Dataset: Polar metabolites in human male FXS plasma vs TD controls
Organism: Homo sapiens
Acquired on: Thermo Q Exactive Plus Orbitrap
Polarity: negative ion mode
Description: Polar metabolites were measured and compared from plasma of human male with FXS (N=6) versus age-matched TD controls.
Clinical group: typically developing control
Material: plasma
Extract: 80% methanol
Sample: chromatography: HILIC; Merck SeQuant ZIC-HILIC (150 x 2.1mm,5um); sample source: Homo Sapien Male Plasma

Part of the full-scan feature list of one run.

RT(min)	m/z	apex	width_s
6.56	116.024	2.4e5	6
6.56	135.067	2.3e5	6
6.56	138.030	2.1e5	10
6.56	152.045	2.0e5	19
6.56	134.071	2.0e5	6
6.56	196.062	1.9e5	14
6.56	164.082	1.8e5	6
6.56	199.073	1.6e5	6
6.56	156.056	1.6e5	6
6.56	146.054	1.6e5	9
6.56	204.089	1.5e5	6
6.56	158.071	1.3e5	14
6.56	158.035	1.3e5	13
6.56	205.072	1.3e5	4
6.56	98.035	1.2e5	4
6.56	203.057	1.1e5	9
6.56	188.093	1.1e5	47
6.56	97.003	1.1e5	7
6.56	149.035	1.1e5	13
6.56	169.051	1.0e5	11
6.56	140.045	1.0e5	7
6.56	176.082	9.6e4	9
6.56	74.992	9.4e4	23
6.56	170.046	9.3e4	13
6.56	340.203	9.3e4	81
6.56	185.046	9.3e4	19
6.56	126.030	9.1e4	11
6.56	217.073	8.6e4	6
6.56	136.039	8.5e4	14
6.56	212.057	7.9e4	7
6.56	122.071	7.9e4	16
6.56	172.051	7.5e4	7
6.59	105.018	3.2e5	7
6.59	265.148	2.9e5	98
6.59	216.033	1.0e5	10
6.59	172.950	1.0e5	27
6.59	154.086	8.0e4	47
6.61	110.975	2.4e5	107
6.61	89.036	8.0e4	31
6.61	220.101	7.2e4	16
6.64	251.101	1.5e5	6
6.64	100.003	7.5e4	7
6.64	137.071	7.0e4	17
6.66	96.044	7.3e4	6
6.66	323.099	6.9e4	123
6.66	166.050	6.8e4	20
6.68	288.022	4.7e5	13
6.68	311.004	1.3e5	22
6.68	150.048	1.2e5	13
6.68	168.049	7.5e4	27
6.68	197.093	7.1e4	7
6.69	309.007	2.3e5	20
6.71	133.051	5.9e5	10
6.71	119.072	2.5e5	14
6.71	140.071	2.2e5	106
6.71	76.003	2.0e5	6
6.71	94.976	1.9e5	16
6.71	205.072	1.6e5	27
6.71	193.090	1.2e5	30
6.71	180.077	9.0e4	26
6.71	188.093	8.8e4	7
6.71	289.063	8.4e4	21
6.71	313.003	8.2e4	21
6.71	258.921	7.1e4	64
6.71	217.108	6.9e4	11
6.71	197.082	6.5e4	6
6.73	212.023	8.1e4	13
6.73	317.112	6.8e4	16
6.75	187.108	1.3e5	17
6.75	119.049	9.0e4	10
6.75	358.003	8.4e4	16
6.76	248.040	1.0e5	13
6.78	186.086	6.9e5	13
6.78	150.022	6.1e5	10
6.78	383.123	5.2e5	12
6.78	202.048	3.6e5	16
6.78	139.006	3.0e5	84
6.78	391.155	1.9e5	16
6.78	413.999	1.7e5	13
6.78	168.077	1.4e5	16
6.78	242.041	1.0e5	12
6.78	405.105	8.5e4	11
6.78	389.143	7.4e4	11
6.80	77.968	4.9e5	99
6.80	432.010	2.2e5	13
6.80	323.988	1.5e5	16
6.80	163.039	1.4e5	14
6.80	360.052	1.3e5	13
6.80	143.070	9.3e4	50
6.80	95.009	7.6e4	50
6.80	134.060	7.5e4	11
6.80	353.079	7.5e4	13
6.83	75.007	5.9e5	7
6.83	177.040	4.8e5	20
6.83	172.949	1.1e5	16
6.83	79.956	9.7e4	10
6.83	156.951	9.6e4	19
6.83	107.049	6.8e4	9
6.85	150.022	6.0e5	7
6.85	150.055	9.4e4	11
6.85	149.035	8.9e4	6
6.85	163.985	7.6e4	7
6.85	203.056	7.2e4	7
6.85	126.027	7.0e4	26
6.85	229.072	7.0e4	108
6.87	135.044	2.8e5	28
6.87	406.903	2.7e5	81
6.87	166.043	1.2e5	13
6.87	127.039	9.1e4	26
6.87	140.034	8.2e4	23
6.88	401.966	6.6e4	14
6.90	93.033	6.4e5	110
6.90	120.065	4.7e5	83
6.90	234.921	3.8e5	73
6.90	145.061	3.3e5	17
6.90	293.891	2.9e5	69
6.90	174.961	2.5e5	80
6.90	294.889	2.3e5	23
6.90	312.899	1.6e5	15
6.90	362.048	1.3e5	17
6.90	109.028	1.1e5	118
6.90	144.029	1.0e5	11
6.90	108.995	7.8e4	10
6.90	170.081	7.2e4	40
6.90	484.880	6.8e4	77
6.90	499.150	6.6e4	76
6.92	366.053	7.7e4	28
6.95	155.946	6.4e5	80
6.95	90.008	5.3e5	6
6.95	311.902	2.0e5	18
6.95	204.088	1.2e5	16
6.95	100.984	9.8e4	50
6.95	169.051	9.3e4	10
6.95	142.040	9.1e4	10
6.95	336.899	8.6e4	101
6.95	195.905	7.3e4	19
6.95	154.086	7.3e4	9
6.95	485.134	6.9e4	77
6.97	215.056	1.0e5	30
6.97	170.046	9.7e4	7
6.97	155.035	8.8e4	10
6.97	99.044	8.4e4	44
6.97	247.094	7.9e4	16
6.97	166.050	7.4e4	20
6.97	218.068	6.7e4	23
6.99	115.002	5.3e5	84
6.99	269.063	2.2e5	14
6.99	110.043	1.2e5	7
6.99	209.066	1.2e5	7
6.99	147.030	1.1e5	20
6.99	217.083	1.0e5	17
6.99	78.973	7.5e4	24
7.02	114.018	3.8e5	17
7.02	146.054	1.9e5	10
7.02	165.077	1.7e5	7
7.02	120.019	1.4e5	10
7.02	176.082	1.1e5	17
7.02	97.003	1.0e5	14
7.02	136.014	9.8e4	13
7.02	185.046	9.2e4	21
7.02	117.045	9.0e4	6
7.02	203.057	8.9e4	14
7.02	136.039	8.8e4	41
7.02	190.062	7.9e4	7
7.02	126.019	7.8e4	9
7.02	121.003	7.7e4	9
7.02	217.072	6.8e4	6
7.02	100.003	6.7e4	13
7.02	220.084	6.5e4	4
7.04	166.012	6.7e5	18
7.04	80.964	6.2e5	48
7.04	90.970	2.6e5	101
7.04	167.011	2.3e5	18
7.04	137.986	1.2e5	91
7.04	74.992	1.1e5	36
7.04	182.046	9.0e4	6
7.04	188.093	8.8e4	17
7.04	96.044	8.0e4	11
7.04	187.097	7.2e4	17
7.04	215.093	7.2e4	6
7.04	153.066	6.8e4	13
7.06	222.098	2.1e5	10
7.06	386.973	1.8e5	11
7.06	205.035	7.9e4	13
7.09	167.027	3.2e5	11
7.09	144.029	1.9e5	11
7.09	308.996	1.4e5	9
7.09	362.969	7.5e4	13
7.09	228.995	7.3e4	14
7.09	171.077	6.7e4	7
7.09	287.052	1.1e5	13
7.11	112.998	2.0e5	7
7.11	334.992	1.4e5	9
7.11	167.034	1.1e5	19
7.11	238.007	7.8e4	10
7.11	148.990	7.7e4	11
7.12	303.058	4.4e5	9
7.13	182.031	6.2e5	11
7.13	133.051	5.0e5	9
7.13	165.005	3.9e5	14
7.13	181.000	3.7e5	13
7.13	141.018	3.5e5	37
7.13	124.014	3.5e5	26
7.13	239.003	3.2e5	7
7.13	183.015	2.5e5	11
7.13	158.046	2.2e5	6
7.13	139.025	1.7e5	9
7.13	94.983	1.6e5	7
7.13	211.073	1.5e5	7
7.13	96.055	1.4e5	6
7.13	108.044	1.4e5	30
7.13	87.019	1.3e5	9
7.13	166.950	1.3e5	6
7.13	103.998	1.2e5	111
7.13	199.010	1.2e5	7
7.13	297.022	1.2e5	10
7.13	135.019	1.1e5	6
7.13	162.077	1.1e5	6
7.13	170.046	1.1e5	6
7.13	199.062	1.1e5	11
7.13	162.030	1.0e5	24
7.13	176.057	9.7e4	10
7.13	278.071	9.5e4	10
7.13	323.079	8.9e4	11
7.13	166.998	8.5e4	11
7.13	231.088	8.0e4	6
7.13	201.089	7.7e4	9
7.13	153.030	7.6e4	9
7.13	126.027	7.2e4	17
7.13	189.040	7.1e4	28
7.13	182.963	6.9e4	14
7.13	110.043	6.7e4	6
7.16	189.002	4.4e5	16
7.16	316.981	1.3e5	9
7.16	361.008	1.2e5	7
7.16	191.019	1.1e5	13
7.16	147.055	8.9e4	6
7.16	367.105	6.6e4	8
7.16	139.039	6.5e4	11
7.16	212.057	6.5e4	10
7.18	93.033	6.4e5	20
7.18	103.002	1.2e5	21
7.18	163.024	1.2e5	9
7.18	96.019	6.7e4	16
7.18	266.946	6.4e4	11
7.19	493.213	7.0e4	13
7.21	260.980	5.6e5	13
7.21	94.976	1.8e5	21
7.21	165.019	1.7e5	64
7.21	479.197	7.7e4	10
7.21	379.013	7.4e4	13
7.21	89.036	6.4e4	11
7.23	137.035	2.6e5	20
7.23	547.043	1.5e5	7
7.23	167.057	1.0e5	9
7.23	146.054	1.0e5	9
7.23	222.978	8.6e4	11
7.23	123.901	8.1e4	7
7.23	154.086	7.9e4	13
7.23	107.049	7.1e4	6
7.25	91.029	6.2e5	11
7.25	258.982	5.5e5	13
7.25	166.050	8.2e4	7
7.25	165.066	6.4e4	7
7.26	297.823	9.6e4	5
7.28	102.055	5.9e5	14
7.28	255.822	4.7e5	5
7.28	142.916	2.8e5	11
7.28	140.918	2.6e5	13
7.28	259.816	1.8e5	4
7.28	178.814	1.1e5	10
7.28	167.000	1.0e5	14
7.28	255.088	9.5e4	14
7.28	221.842	8.1e4	6
7.28	299.820	8.1e4	6
7.28	176.816	7.8e4	10
7.28	332.860	7.1e5	12
7.28	330.862	6.4e5	12
7.28	257.819	5.0e5	5
7.28	408.839	1.3e5	10
7.30	304.680	1.3e5	5
7.30	89.013	9.2e4	7
7.30	312.851	7.8e4	9
7.30	266.090	7.0e4	14
7.31	258.733	3.3e5	7
7.31	224.979	1.9e5	7
7.31	253.884	1.8e5	11
7.31	255.882	1.6e5	13
7.31	256.735	1.2e5	6
7.31	264.726	9.1e4	6
7.31	302.683	7.3e4	6
7.32	212.785	6.6e5	10
7.32	260.731	4.3e5	6
7.32	262.728	2.6e5	6
7.32	220.776	2.2e5	8
7.32	410.837	1.4e5	10
7.32	166.061	1.4e5	4
7.32	165.077	1.3e5	7
7.32	160.062	1.1e5	9
7.32	226.976	9.9e4	5
7.32	306.678	9.5e4	6
7.32	248.060	9.1e4	10
7.32	205.072	8.7e4	9
7.32	331.861	8.6e4	13
7.32	127.039	8.6e4	20
7.33	270.927	7.6e4	7
7.35	199.804	7.0e5	24
7.35	201.801	1.7e5	7
7.35	256.879	1.3e5	13
7.35	268.929	1.1e5	7
7.35	337.039	8.8e4	15
7.37	107.035	6.8e5	4
7.37	167.028	4.3e5	17
7.37	167.026	2.7e5	14
7.37	167.030	1.7e5	13
7.37	167.834	1.7e5	17
7.37	167.089	1.5e5	23
7.37	173.008	1.4e5	17
7.37	146.045	1.3e5	6
7.37	257.939	1.1e5	21
7.37	238.007	9.7e4	6
7.38	259.119	1.9e5	7
7.38	253.019	8.7e4	6
7.40	260.998	6.8e5	7
7.40	167.013	4.5e5	9
7.40	180.826	2.9e5	9
7.40	239.003	2.5e5	8
7.40	136.862	2.2e5	21
7.40	130.956	1.6e5	20
7.40	163.024	9.7e4	6
7.40	299.125	9.3e4	9
7.40	140.034	9.2e4	9
7.40	330.029	8.5e4	6
7.40	417.180	6.7e4	19
7.40	374.869	6.6e4	9
7.40	328.169	1.3e5	19
7.40	230.904	7.8e4	9
7.42	134.894	6.7e5	23
7.42	262.996	6.1e5	7
7.42	182.824	5.1e5	9
7.42	184.822	2.3e5	9
7.42	166.061	1.8e5	9
7.42	160.061	1.8e5	37
7.42	293.055	1.4e5	10
7.42	316.981	1.4e5	6
7.42	167.057	9.3e4	6
7.42	167.044	9.2e4	20
7.42	147.029	8.5e4	9
7.42	358.856	7.0e4	6
7.44	136.051	7.2e5	10
7.44	136.876	5.8e5	13
7.44	138.874	5.6e5	11
7.44	124.050	5.4e5	9
7.44	82.040	5.1e5	7
7.44	110.035	4.8e5	9
7.44	108.019	4.6e5	7
7.44	125.034	3.6e5	9
7.44	95.024	3.4e5	10
7.44	212.928	3.0e5	14
7.44	177.040	2.6e5	13
7.44	99.019	2.6e5	7
7.44	123.019	2.2e5	9
7.44	164.046	2.1e5	9
7.44	152.045	2.0e5	9
7.44	335.902	2.0e5	11
7.44	139.050	2.0e5	7
7.44	138.066	1.8e5	7
7.44	150.030	1.8e5	9
7.44	138.030	1.8e5	7
7.44	96.055	1.6e5	7
7.44	113.034	1.5e5	9
7.44	174.838	1.5e5	6
7.44	134.071	1.5e5	7
7.44	97.039	1.5e5	7
7.44	247.040	1.4e5	13
7.44	120.019	1.4e5	7
7.44	176.046	1.3e5	7
7.44	96.008	1.3e5	7
7.44	140.045	1.3e5	7
7.44	151.061	1.3e5	7
7.44	137.023	1.1e5	51
7.44	94.992	1.0e5	14
7.44	166.043	8.7e4	13
7.44	335.982	6.4e4	11
7.45	314.906	5.1e5	11
7.47	164.839	6.2e5	13
7.47	162.842	5.9e5	13
7.47	157.036	5.5e5	10
7.47	175.062	5.2e5	9
7.47	107.024	4.6e5	9
7.47	177.077	3.0e5	7
7.47	173.082	2.6e5	9
7.47	201.077	2.1e5	10
7.47	185.082	2.0e5	6
7.47	140.871	1.9e5	13
7.47	188.057	1.9e5	7
7.47	196.064	1.6e5	13
7.47	108.055	1.6e5	7
7.47	133.886	1.5e5	10
7.47	178.061	1.4e5	7
